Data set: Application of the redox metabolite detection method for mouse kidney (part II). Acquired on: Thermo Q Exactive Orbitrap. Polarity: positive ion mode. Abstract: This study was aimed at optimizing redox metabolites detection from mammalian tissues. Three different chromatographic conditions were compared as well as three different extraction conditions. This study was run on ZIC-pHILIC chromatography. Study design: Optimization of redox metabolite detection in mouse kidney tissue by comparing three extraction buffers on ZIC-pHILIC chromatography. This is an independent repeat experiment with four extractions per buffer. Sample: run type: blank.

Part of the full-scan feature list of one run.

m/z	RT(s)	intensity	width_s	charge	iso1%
144.175	676	4.2e4	13	-	-
221.117	676	3.6e4	9	-	-
96.957	678	9.0e4	126	-	-
229.216	678	6.8e4	54	-	-
122.006	678	6.4e4	28	-	-
135.080	678	6.2e4	124	-	-
203.184	678	5.8e4	44	-	-
204.159	678	5.0e4	9	-	-
529.422	678	4.8e4	11	-	-
233.211	678	4.7e4	13	-	-
231.159	680	5.6e4	15	-	-
226.159	680	5.0e4	15	-	-
131.086	680	4.8e4	11	-	-
212.149	680	4.8e4	26	-	-
275.258	680	3.9e4	11	-	-
178.123	683	5.5e4	63	-	-
435.301	683	5.5e4	30	-	-
205.143	683	5.3e4	15	-	-
261.121	683	4.7e4	22	-	-
236.149	683	3.9e4	9	-	-
155.118	685	6.7e4	17	-	-
156.077	685	5.2e4	11	-	-
686.202	685	4.3e4	59	-	-
418.894	685	4.1e4	11	-	-
208.154	685	3.8e4	11	-	-
283.849	687	7.6e4	24	-	-
280.850	687	7.4e4	20	-	-
137.060	687	6.1e4	87	-	-
109.101	687	5.2e4	13	-	-
294.118	687	4.5e4	9	-	-
132.102	687	4.4e4	9	-	-
123.055	687	4.2e4	9	-	-
87.044	687	4.1e4	11	-	-
371.101	689	5.9e4	35	-	-
265.180	689	5.4e4	37	-	-
296.926	689	5.3e4	37	-	-
156.102	689	4.7e4	22	-	-
136.112	689	4.7e4	50	-	-
288.851	689	4.7e4	13	-	-
238.165	689	4.4e4	11	-	-
144.102	689	3.7e4	17	-	-
270.279	689	3.4e4	9	-	-
286.849	691	1.5e5	22	-	-
284.848	691	1.1e5	17	-	-
311.945	691	5.4e4	15	-	-
282.849	691	4.8e4	11	-	-
285.849	691	4.7e4	9	-	-
245.175	691	4.6e4	15	-	-
123.080	691	4.6e4	9	-	-
338.341	691	4.2e4	11	-	-
294.264	691	4.1e4	17	-	-
131.086	691	4.0e4	17	-	-
121.966	691	4.0e4	9	-	-
136.076	691	3.6e4	11	-	-
448.291	693	5.8e4	37	-	-
265.192	693	5.2e4	48	-	-
218.139	693	4.7e4	11	-	-
168.138	693	3.8e4	9	-	-
137.096	693	3.6e4	11	-	-
195.138	698	4.7e4	11	-	-
204.159	698	4.0e4	9	-	-
259.190	700	6.1e4	30	-	-
211.097	700	6.0e4	85	-	-
155.118	700	5.6e4	20	-	-
181.122	700	4.7e4	20	-	-
227.164	700	4.1e4	20	-	-
144.175	700	4.1e4	9	-	-
122.060	700	4.0e4	9	-	-
171.100	702	9.5e4	155	-	-
400.306	702	5.9e4	11	-	-
225.148	702	5.2e4	24	-	-
362.211	702	5.1e4	9	-	-
159.065	702	5.0e4	28	-	-
116.107	702	4.7e4	13	-	-
400.255	702	4.4e4	9	-	-
216.160	702	4.2e4	11	-	-
227.102	702	3.8e4	13	-	-
327.253	704	5.5e4	37	-	-
142.086	704	5.4e4	44	-	-
205.143	704	5.0e4	11	-	-
298.347	707	4.9e4	15	-	-
240.142	707	4.7e4	9	-	-
238.165	707	4.0e4	11	-	-
237.225	707	3.6e4	20	-	-
122.006	709	6.2e4	33	-	-
245.175	709	5.6e4	9	-	-
306.264	709	5.4e4	72	-	-
294.118	709	4.7e4	13	-	-
280.175	709	4.7e4	33	-	-
126.091	709	4.3e4	11	-	-
272.258	709	4.3e4	13	-	-
123.080	709	4.3e4	11	-	-
539.164	709	4.2e4	17	-	-
120.972	711	8.1e4	105	-	-
422.869	711	7.0e4	85	-	-
378.901	711	5.8e4	28	-	-
355.288	711	5.0e4	11	-	-
300.201	711	4.2e4	9	-	-
274.910	711	4.2e4	33	-	-
82.014	713	5.3e4	83	-	-
330.337	713	5.1e4	35	-	-
128.071	713	4.9e4	35	-	-
200.128	713	4.6e4	9	-	-
159.100	715	5.9e4	24	-	-
195.138	715	4.8e4	9	-	-
147.080	715	3.5e4	9	-	-
250.165	715	3.1e4	13	-	-
344.892	717	6.3e4	74	-	-
132.102	717	5.6e4	59	-	-
193.159	717	4.6e4	26	-	-
189.123	717	4.3e4	24	-	-
208.154	717	3.5e4	9	-	-
493.350	720	1.1e5	160	-	-
244.933	720	1.1e5	197	-	-
304.300	720	1.0e5	161	-	-
136.950	720	8.6e4	105	-	-
268.893	720	8.4e4	92	-	-
141.051	720	5.2e4	48	-	-
612.183	720	5.2e4	33	-	-
103.956	720	4.7e4	24	-	-
179.128	720	4.6e4	9	-	-
417.300	720	4.0e4	9	-	-
664.462	722	5.7e4	13	-	-
242.175	722	5.6e4	74	-	-
265.180	722	4.9e4	11	-	-
221.117	722	4.9e4	13	-	-
227.102	722	4.5e4	26	-	-
227.164	722	4.1e4	9	-	-
131.082	724	6.3e4	124	-	-
173.137	724	4.2e4	9	-	-
87.044	724	3.9e4	26	-	-
521.382	726	1.1e5	209	-	-
231.159	726	6.1e4	39	-	-
225.196	726	5.5e4	50	-	-
364.136	726	5.0e4	15	-	-
422.338	726	4.7e4	15	-	-
225.148	726	4.7e4	28	-	-
249.206	726	4.6e4	26	-	-
100.039	726	3.8e4	13	-	-
122.006	728	5.7e4	26	-	-
174.992	728	5.4e4	109	-	-
173.117	728	4.5e4	17	-	-
260.149	728	3.8e4	11	-	-
137.096	728	3.4e4	9	-	-
166.107	731	7.2e4	105	-	-
203.184	731	5.4e4	22	-	-
206.067	731	5.3e4	72	-	-
199.133	731	4.7e4	15	-	-
193.159	731	4.7e4	9	-	-
195.138	731	3.9e4	15	-	-
240.143	731	3.9e4	11	-	-
404.236	731	3.7e4	11	-	-
296.926	733	7.1e4	46	-	-
266.914	733	6.7e4	76	-	-
144.102	733	4.5e4	9	-	-
417.040	733	4.5e4	13	-	-
254.175	733	4.0e4	9	-	-
371.101	735	5.7e4	44	-	-
204.159	735	5.6e4	26	-	-
664.462	735	5.4e4	31	-	-
221.074	735	5.3e4	81	-	-
121.101	735	3.7e4	17	-	-
237.225	735	3.7e4	17	-	-
159.065	737	4.4e4	11	-	-
100.024	737	4.4e4	9	-	-
138.091	737	3.8e4	22	-	-
168.138	737	3.5e4	9	-	-
231.159	739	5.3e4	26	-	-
165.091	739	4.9e4	39	-	-
156.102	739	4.9e4	35	-	-
238.180	739	4.9e4	17	-	-
227.164	739	4.5e4	15	-	-
177.112	739	4.5e4	9	-	-
179.128	739	4.2e4	11	-	-
265.193	739	4.1e4	11	-	-
338.342	739	4.1e4	13	-	-
157.086	741	7.1e4	185	-	-
275.258	741	4.9e4	11	-	-
539.164	741	4.9e4	11	-	-
89.071	741	4.3e4	11	-	-
435.338	741	4.1e4	13	-	-
218.139	741	4.0e4	9	-	-
382.876	744	4.7e4	11	-	-
122.060	746	5.2e4	54	-	-
262.165	746	4.4e4	39	-	-
225.196	746	4.3e4	9	-	-
131.086	746	4.2e4	11	-	-
121.966	746	4.0e4	9	-	-
222.112	746	3.9e4	9	-	-
197.017	746	3.8e4	9	-	-
280.175	748	5.5e4	26	-	-
362.211	748	5.2e4	22	-	-
404.236	748	5.2e4	11	-	-
417.040	748	4.3e4	11	-	-
300.928	748	4.2e4	9	-	-
288.253	748	3.7e4	9	-	-
203.128	748	3.3e4	9	-	-
144.102	750	5.1e4	22	-	-
227.164	750	4.7e4	13	-	-
340.268	750	4.2e4	13	-	-
